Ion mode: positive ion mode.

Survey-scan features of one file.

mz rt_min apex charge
136.079 1.89 1.6e2 -
484.083 1.89 1.3e2 -
308.069 1.89 1.1e2 -
307.064 1.90 3.6e2 2
165.053 1.90 3.3e2 -
346.035 1.90 1.1e2 -
355.054 1.90 8.2e1 -
147.047 1.90 6.0e1 -
407.973 1.91 7.8e1 -
289.962 1.91 7.7e1 -
170.044 1.95 5.9e1 -
132.102 1.98 2.8e2 1
348.054 1.98 1.9e2 -
136.061 2.00 2.7e2 -
268.084 2.00 1.2e3 -
269.098 2.00 2.8e2 -
132.101 2.06 3.7e2 1
346.098 2.13 1.0e2 -
229.149 2.18 9.4e1 -
305.108 2.44 6.4e1 -
166.082 2.57 5.4e2 1
120.081 2.57 4.4e2 1
220.110 2.72 2.2e2 -
404.124 2.73 5.9e1 -
219.129 2.76 8.3e1 -
219.041 2.80 8.5e1 -
219.045 2.88 8.0e1 -
319.123 2.94 1.0e2 -
474.143 2.95 2.6e2 -
158.961 3.15 8.6e1 -
448.166 3.16 3.2e2 -
113.968 3.20 6.4e1 -
205.091 3.22 1.2e2 -
561.200 3.28 7.0e1 -
158.961 3.34 8.3e1 -
347.112 3.57 1.3e2 -
581.098 3.63 4.2e3 1
580.095 3.63 1.2e2 -
563.095 3.63 1.0e2 -
603.084 3.64 1.2e2 -
